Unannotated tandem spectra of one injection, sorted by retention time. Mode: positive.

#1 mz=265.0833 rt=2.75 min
LARGE (over 30%): 265.086. MEDIUM (5 to 30%): 161.014, 121.072, 160.059, 188.963, 147.041, 134.064, 229.988, 253.928, 263.014.

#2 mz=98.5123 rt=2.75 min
LARGE (over 30%): 87.004, 96.009, 88.029. MEDIUM (5 to 30%): 87.982.

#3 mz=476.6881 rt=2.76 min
LARGE (over 30%): 476.685, 444.688. MEDIUM (5 to 30%): 445.191, 130.065, 436.173, 445.695, 409.167, 251.071, 233.078, 229.177.

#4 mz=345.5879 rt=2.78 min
LARGE (over 30%): 105.033, 224.106, 279.036, 237.027. MEDIUM (5 to 30%): 219.015, 298.079, 246.003, 201.010, 327.108, 177.005.

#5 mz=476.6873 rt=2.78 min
LARGE (over 30%): 476.686, 444.690, 130.064. MEDIUM (5 to 30%): 438.093, 175.039, 302.031, 324.124, 436.176, 269.066, 422.915.

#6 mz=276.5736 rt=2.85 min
LARGE (over 30%): 207.065, 265.078, 256.062, 175.039, 222.045, 203.024, 234.951. MEDIUM (5 to 30%): 147.042, 252.958, 143.005.

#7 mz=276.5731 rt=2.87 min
LARGE (over 30%): 207.063. MEDIUM (5 to 30%): 234.951, 252.964, 175.039, 256.054, 203.027, 221.036, 222.044, 119.046, 265.065.

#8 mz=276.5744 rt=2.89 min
LARGE (over 30%): 234.952, 257.968, 207.064, 265.067. MEDIUM (5 to 30%): 252.963, 175.042, 213.041, 256.068, 221.028, 212.937.

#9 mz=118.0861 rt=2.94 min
LARGE (over 30%): 118.088. MEDIUM (5 to 30%): 96.995, 100.108.

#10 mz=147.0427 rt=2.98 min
LARGE (over 30%): 147.042. MEDIUM (5 to 30%): 130.005, 125.020, 145.054, 124.014, 120.054, 142.027, 104.009, 128.926. SMALL (up to 5%): 118.972.

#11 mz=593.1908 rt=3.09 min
LARGE (over 30%): 593.190, 547.181, 443.175. MEDIUM (5 to 30%): 407.150, 433.153, 485.192, 425.160, 385.109, 379.159, 512.802.

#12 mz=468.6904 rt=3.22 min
LARGE (over 30%): 468.689. MEDIUM (5 to 30%): 304.080, 460.684, 130.062, 467.188, 466.137, 460.178, 305.083, 289.057. SMALL (up to 5%): 467.151.

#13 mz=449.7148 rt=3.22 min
LARGE (over 30%): 288.085, 273.064. MEDIUM (5 to 30%): 176.069, 226.120, 159.093, 289.088, 198.126, 229.085, 303.054, 324.098.

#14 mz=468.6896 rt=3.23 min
LARGE (over 30%): 468.689. MEDIUM (5 to 30%): 130.066, 232.104, 466.132, 454.694, 304.082, 460.052, 433.171, 342.143, 299.081.

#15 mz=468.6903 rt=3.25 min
LARGE (over 30%): 468.690. MEDIUM (5 to 30%): 130.065, 147.118, 451.243, 418.322, 459.676, 467.190, 427.058, 466.129, 455.694.

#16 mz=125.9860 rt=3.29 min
LARGE (over 30%): 84.959. MEDIUM (5 to 30%): 125.985, 85.953, 102.971, 97.005.

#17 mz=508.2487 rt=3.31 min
LARGE (over 30%): 508.252. MEDIUM (5 to 30%): 86.096, 289.051, 130.066, 281.085, 260.125, 463.829, 261.082, 421.198, 494.233.

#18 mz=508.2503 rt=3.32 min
LARGE (over 30%): 508.253. MEDIUM (5 to 30%): 289.053, 130.065, 452.213, 235.113, 187.144, 166.058, 265.097, 368.891, 471.800.

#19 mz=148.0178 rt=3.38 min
LARGE (over 30%): 148.021, 130.007. MEDIUM (5 to 30%): 125.988, 78.997, 128.950, 97.001, 105.031, 123.958.

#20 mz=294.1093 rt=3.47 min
LARGE (over 30%): 294.109. MEDIUM (5 to 30%): 251.069, 274.147, 269.077, 147.042, 171.025, 275.146, 250.950, 273.070. SMALL (up to 5%): 263.106.

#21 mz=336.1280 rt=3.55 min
LARGE (over 30%): 294.920, 312.927, 234.087, 221.103, 85.090, 279.040, 325.134, 149.058, 323.992, 313.901.

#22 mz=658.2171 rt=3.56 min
LARGE (over 30%): 635.199, 485.185, 589.193, 636.215, 468.175, 617.197. MEDIUM (5 to 30%): 467.175, 309.159, 389.166, 337.108.

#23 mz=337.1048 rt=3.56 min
LARGE (over 30%): 337.103. MEDIUM (5 to 30%): 243.100, 98.977, 252.099, 273.102, 251.090, 198.101, 243.127, 308.000, 116.985.

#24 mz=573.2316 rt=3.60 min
LARGE (over 30%): 573.237. MEDIUM (5 to 30%): 459.193, 477.206, 529.236, 191.069, 147.051, 376.667, 425.102, 265.066, 457.228.

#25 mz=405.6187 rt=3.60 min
LARGE (over 30%): 207.065, 175.037, 354.657, 279.039, 224.097. MEDIUM (5 to 30%): 105.032, 376.673, 375.362, 328.889, 331.137.

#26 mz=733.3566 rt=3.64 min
LARGE (over 30%): 692.340, 714.385, 715.390, 376.669, 664.344. MEDIUM (5 to 30%): 693.343, 733.356, 377.173, 169.132, 708.367.

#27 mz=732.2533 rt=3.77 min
LARGE (over 30%): 663.232, 681.251, 499.198, 413.201, 691.233, 457.188, 437.195, 682.245, 664.233. MEDIUM (5 to 30%): 709.250.

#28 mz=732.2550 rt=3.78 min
LARGE (over 30%): 663.239, 499.200, 681.244, 413.203, 437.197, 481.194. MEDIUM (5 to 30%): 664.238, 453.192, 409.201, 507.169.

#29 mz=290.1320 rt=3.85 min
LARGE (over 30%): 290.130, 130.065, 233.107. MEDIUM (5 to 30%): 245.080, 251.069, 247.090, 161.069, 288.084, 273.058, 233.898.

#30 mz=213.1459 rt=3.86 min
LARGE (over 30%): 213.147. MEDIUM (5 to 30%): 125.986, 162.013, 143.995, 142.984, 161.038, 169.066, 133.985, 177.021, 138.045.

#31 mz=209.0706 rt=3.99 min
LARGE (over 30%): 209.070, 184.969. MEDIUM (5 to 30%): 84.959, 143.996, 162.007, 134.015, 97.990, 176.042, 175.094, 200.059.

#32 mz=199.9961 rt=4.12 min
LARGE (over 30%): 199.995. MEDIUM (5 to 30%): 176.979, 174.974, 158.958, 106.991, 185.046, 165.963, 181.114, 165.033, 81.070.

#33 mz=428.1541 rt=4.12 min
LARGE (over 30%): 152.071, 134.058. MEDIUM (5 to 30%): 359.870, 153.074, 364.856, 379.074, 428.154, 287.151, 372.888, 261.069.

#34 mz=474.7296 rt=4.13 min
LARGE (over 30%): 474.729. MEDIUM (5 to 30%): 465.728, 459.726. SMALL (up to 5%): 460.736, 249.070, 339.149, 395.187, 451.212, 359.665, 200.077.

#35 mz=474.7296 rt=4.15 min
LARGE (over 30%): 474.729. MEDIUM (5 to 30%): 465.724, 466.227. SMALL (up to 5%): 466.724, 459.727, 467.732, 460.739, 461.238, 411.201, 451.226.

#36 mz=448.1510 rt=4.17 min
LARGE (over 30%): 396.144, 426.154, 426.656, 279.039, 189.008, 397.134. MEDIUM (5 to 30%): 177.011, 261.021, 237.123, 304.931.

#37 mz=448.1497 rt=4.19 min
LARGE (over 30%): 396.149, 426.164, 417.140, 397.148, 279.035, 207.013, 351.196. MEDIUM (5 to 30%): 85.026, 158.995, 225.084.

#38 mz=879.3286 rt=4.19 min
LARGE (over 30%): 879.328. MEDIUM (5 to 30%): 717.262, 657.261, 269.085, 474.746, 674.651, 520.023, 613.260, 673.274, 740.675.

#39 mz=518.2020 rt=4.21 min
LARGE (over 30%): 224.107, 242.119. MEDIUM (5 to 30%): 225.109, 105.034, 243.124, 515.232, 507.527, 395.477, 391.183, 188.074.

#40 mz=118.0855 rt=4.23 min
LARGE (over 30%): 118.085. SMALL (up to 5%): 96.997.

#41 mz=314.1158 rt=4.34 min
LARGE (over 30%): 149.059, 270.916. MEDIUM (5 to 30%): 181.105, 291.094, 301.056, 308.139, 257.955, 251.079, 151.118, 198.093.

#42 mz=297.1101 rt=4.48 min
LARGE (over 30%): 297.107. MEDIUM (5 to 30%): 175.036. SMALL (up to 5%): 286.889, 283.943, 264.106, 257.240, 149.133, 282.084, 170.077, 274.090.

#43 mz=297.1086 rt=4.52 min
LARGE (over 30%): 297.109. MEDIUM (5 to 30%): 231.096, 248.939, 149.820, 287.077, 247.929, 193.080, 274.111, 294.025, 254.958.

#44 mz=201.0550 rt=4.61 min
LARGE (over 30%): 169.034, 178.038. MEDIUM (5 to 30%): 176.978, 172.082, 158.068, 187.043, 116.068, 170.037, 199.031, 184.995.

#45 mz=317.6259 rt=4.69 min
LARGE (over 30%): 283.102. MEDIUM (5 to 30%): 238.103, 243.093, 252.101, 215.093, 146.050, 194.093, 216.114, 234.089, 173.101.

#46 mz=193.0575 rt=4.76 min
LARGE (over 30%): 161.036, 170.043, 152.029, 135.046, 179.046, 120.086, 191.035. MEDIUM (5 to 30%): 178.057, 180.133, 172.025.

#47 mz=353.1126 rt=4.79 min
LARGE (over 30%): 353.114, 298.059. MEDIUM (5 to 30%): 323.068, 296.075, 299.053, 325.115, 282.061, 295.069, 321.083, 306.153.

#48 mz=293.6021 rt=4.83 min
LARGE (over 30%): 282.094. MEDIUM (5 to 30%): 273.092, 175.042, 177.021, 250.896, 285.097, 238.096, 194.940, 290.161, 199.069.

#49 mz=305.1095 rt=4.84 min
LARGE (over 30%): 282.092. MEDIUM (5 to 30%): 273.090, 294.103, 161.058, 282.039, 302.076, 271.019, 287.052, 180.114, 134.057.

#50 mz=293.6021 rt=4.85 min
LARGE (over 30%): 282.096. MEDIUM (5 to 30%): 252.068, 291.100, 181.071, 147.092, 161.058, 185.100, 206.072, 250.133, 282.202.

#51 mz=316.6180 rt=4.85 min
LARGE (over 30%): 282.093. MEDIUM (5 to 30%): 294.104, 149.059, 291.098, 273.089, 260.100, 305.110, 229.091, 283.094, 268.094.

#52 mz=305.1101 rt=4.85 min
LARGE (over 30%): 282.092, 294.103. MEDIUM (5 to 30%): 259.096, 273.081, 229.107, 206.075, 222.078, 95.012, 302.095, 159.064.

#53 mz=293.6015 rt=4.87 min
LARGE (over 30%): 282.090. MEDIUM (5 to 30%): 251.069, 251.104, 185.075, 199.065, 186.067, 291.104, 81.034, 173.053, 203.059.

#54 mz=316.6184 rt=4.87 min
LARGE (over 30%): 282.093. MEDIUM (5 to 30%): 273.087, 149.058, 294.102, 291.096, 283.097, 95.013, 305.107. SMALL (up to 5%): 216.092, 215.084.

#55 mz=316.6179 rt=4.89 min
LARGE (over 30%): 282.093, 149.059. MEDIUM (5 to 30%): 294.105, 284.090, 273.087, 283.095, 282.041, 225.071, 158.063, 285.119.

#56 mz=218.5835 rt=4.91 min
LARGE (over 30%): 170.042, 193.057, 179.048, 182.059, 201.159. MEDIUM (5 to 30%): 211.080, 155.062, 131.071, 143.026, 173.042.

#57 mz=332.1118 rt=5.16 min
LARGE (over 30%): 302.063, 332.107, 149.056. MEDIUM (5 to 30%): 317.091, 280.067, 303.046, 187.050, 243.046, 105.036, 299.906.

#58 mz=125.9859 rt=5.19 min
LARGE (over 30%): 84.960. MEDIUM (5 to 30%): 102.971, 114.026, 109.041, 113.027, 125.986.

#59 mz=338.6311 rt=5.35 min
LARGE (over 30%): 337.105, 98.977, 234.088. MEDIUM (5 to 30%): 243.096, 134.996, 273.107, 197.098, 116.987, 143.084, 176.028.

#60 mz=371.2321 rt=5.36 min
LARGE (over 30%): 308.165, 326.174, 105.032, 187.110. MEDIUM (5 to 30%): 205.124, 309.169, 327.174, 369.145, 268.132, 354.098.

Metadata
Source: Citrus sinensis
Mass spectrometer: maXis 4G
Preparation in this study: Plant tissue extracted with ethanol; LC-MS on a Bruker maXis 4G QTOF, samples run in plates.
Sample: material: Roots; strain: Parson Brown; genotype: rootstock: Sour Orange; health: Survivor; hlb disease rating: 1.5
Title: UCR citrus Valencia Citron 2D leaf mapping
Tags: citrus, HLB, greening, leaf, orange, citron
